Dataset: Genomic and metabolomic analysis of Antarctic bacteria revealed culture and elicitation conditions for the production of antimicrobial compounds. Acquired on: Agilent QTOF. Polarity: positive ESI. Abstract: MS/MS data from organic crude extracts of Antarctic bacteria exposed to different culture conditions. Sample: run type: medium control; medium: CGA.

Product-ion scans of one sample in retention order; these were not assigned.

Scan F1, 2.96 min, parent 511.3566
Peak,ProductMz,height
1,327.2217,4
2,375.0099,1
3,427.7426,2
4,448.0811,1
5,466.9255,1
6,511.3602,100

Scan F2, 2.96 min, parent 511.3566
Peak,ProductMz,height
1,375.9159,1
2,476.3457,1
3,511.3561,100

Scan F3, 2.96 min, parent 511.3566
Peak,ProductMz,height
1,82.9456,38
2,104.0489,28
3,125.9416,7
4,227.0835,5
5,237.0759,30
6,296.0547,32
7,305.1983,22
8,455.1822,7
9,469.3036,15
10,511.3598,100

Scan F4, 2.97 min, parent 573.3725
Peak,ProductMz,height
1,271.9285,1
2,301.8879,6
3,313.0420,5
4,348.2997,5
5,515.8499,1
6,537.3601,2
7,573.3735,100

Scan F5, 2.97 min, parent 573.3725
Peak,ProductMz,height
1,59.0479,34
2,62.9794,63
3,73.0249,100
4,167.1396,25
5,195.1362,11
6,269.0561,48
7,271.0968,29
8,293.2020,37
9,395.1808,5
10,408.1483,5
11,441.2999,46
12,489.3954,15

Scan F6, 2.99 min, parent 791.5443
Peak,ProductMz,height
1,702.4333,1
2,791.5516,100

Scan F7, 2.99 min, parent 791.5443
Peak,ProductMz,height
1,151.0690,2
2,233.2271,2
3,335.0876,1
4,447.3030,1
5,451.1977,1
6,593.4001,1
7,725.1022,1
8,725.4466,2
9,726.4199,1
10,787.5947,1
11,788.2748,1
12,789.4891,1
13,791.5504,100

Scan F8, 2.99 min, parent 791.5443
Peak,ProductMz,height
1,81.0680,2
2,161.0849,1
3,185.8888,2
4,200.8313,2
5,247.1095,1
6,257.0736,4
7,341.3037,2
8,395.2456,1
9,525.2169,3
10,578.3531,3
11,606.3248,2
12,719.3965,2
13,754.6691,2
14,791.5484,100

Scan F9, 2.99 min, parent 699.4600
Peak,ProductMz,height
1,133.0868,9
2,221.1415,2
3,311.2908,3
4,312.2974,7
5,428.8951,1
6,430.9251,4
7,620.4149,3
8,631.9541,5
9,633.2341,2
10,659.2839,2
11,682.4054,2
12,682.5027,6
13,683.5450,3
14,699.4638,100

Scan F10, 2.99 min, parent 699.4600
Peak,ProductMz,height
1,89.0593,5
2,133.0833,9
3,134.0865,6
4,139.1103,5
5,242.2797,7
6,311.2967,35
7,312.2967,66
8,313.3087,5
9,356.3153,6
10,444.3680,6
11,621.4273,5
12,682.5184,21
13,683.5055,5
14,699.4680,100

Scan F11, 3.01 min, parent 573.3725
Peak,ProductMz,height
1,71.0835,8
2,147.0618,11
3,233.0730,6
4,238.1624,10
5,256.1681,5
6,289.0975,10
7,307.1069,6
8,509.3528,15
9,573.3763,100

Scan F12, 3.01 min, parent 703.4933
Peak,ProductMz,height
1,407.1904,1
2,636.3588,1
3,643.5760,1
4,703.4979,100

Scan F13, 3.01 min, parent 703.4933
Peak,ProductMz,height
1,133.0911,2
2,337.2365,1
3,435.2260,1
4,441.2858,1
5,563.4986,3
6,563.5369,1
7,564.5059,1
8,593.3215,2
9,637.4128,1
10,637.4611,1
11,670.4288,1
12,703.4963,100

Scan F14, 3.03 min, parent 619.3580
Peak,ProductMz,height
1,61.0278,1
2,69.0320,2
3,83.0445,1
4,106.0701,1
5,129.0582,1
6,141.9462,1
7,229.0793,1
8,249.1120,1
9,391.1445,3
10,392.1591,1
11,456.2703,1
12,499.3004,1
13,500.3061,1
14,619.3628,100

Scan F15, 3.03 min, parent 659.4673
Peak,ProductMz,height
1,655.3163,1
2,659.4702,100

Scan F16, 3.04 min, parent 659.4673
Peak,ProductMz,height
1,60.0573,2
2,242.2777,2
3,435.2265,9
4,435.2482,7
5,524.8097,3
6,655.7181,2
7,657.6763,1
8,659.4702,100

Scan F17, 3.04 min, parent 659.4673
Peak,ProductMz,height
1,176.0759,4
2,184.8949,2
3,185.1004,5
4,195.0415,4
5,234.0770,5
6,354.3326,2
7,361.2346,4
8,379.1813,3
9,435.2300,25
10,564.3663,2
11,602.4880,2
12,623.4289,8
13,657.2359,1
14,659.4667,100

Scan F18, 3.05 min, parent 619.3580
Peak,ProductMz,height
1,122.0977,2
2,619.3593,100

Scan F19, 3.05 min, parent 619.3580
Peak,ProductMz,height
1,205.0728,4
2,250.1123,5
3,285.2411,4
4,437.3149,3
5,462.2728,3
6,489.3015,1
7,495.1779,2
8,497.2841,2
9,499.7049,2
10,603.3362,5
11,619.3604,100

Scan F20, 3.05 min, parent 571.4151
Peak,ProductMz,height
1,315.1937,1
2,497.3287,1
3,505.2862,1
4,569.3052,1
5,571.4146,100

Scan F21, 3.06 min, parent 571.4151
Peak,ProductMz,height
1,243.9397,3
2,265.3256,1
3,380.4064,2
4,471.3731,3
5,571.4166,100

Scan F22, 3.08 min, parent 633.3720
Peak,ProductMz,height
1,259.0785,1
2,355.3436,1
3,606.7489,1
4,633.3782,100

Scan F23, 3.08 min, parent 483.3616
Peak,ProductMz,height
1,265.9572,6
2,467.3511,6
3,483.3633,100

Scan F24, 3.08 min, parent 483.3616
Peak,ProductMz,height
1,158.9605,25
2,184.8980,13
3,263.1255,8
4,480.6960,7
5,483.3661,100

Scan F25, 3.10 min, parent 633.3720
Peak,ProductMz,height
1,82.0667,3
2,362.2260,1
3,630.9124,1
4,633.3737,100

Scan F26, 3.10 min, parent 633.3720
Peak,ProductMz,height
1,293.1521,4
2,306.1024,1
3,633.3751,100

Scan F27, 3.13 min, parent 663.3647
Peak,ProductMz,height
1,661.4603,1
2,663.3674,100

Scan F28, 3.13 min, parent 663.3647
Peak,ProductMz,height
1,145.1186,1
2,551.3241,1
3,605.4389,1
4,607.3766,1
5,663.3671,100

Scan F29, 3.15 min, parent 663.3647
Peak,ProductMz,height
1,625.0078,2
2,660.4490,1
3,660.5456,1
4,663.3657,100

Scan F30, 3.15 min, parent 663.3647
Peak,ProductMz,height
1,91.0494,44
2,111.0477,70
3,119.0495,48
4,147.0750,100
5,157.0987,42
6,212.1180,81
7,278.1803,90
8,327.0786,41
9,353.2317,41
10,355.2353,80
11,435.2337,81
12,477.4357,47
13,495.2562,74
14,552.3240,56
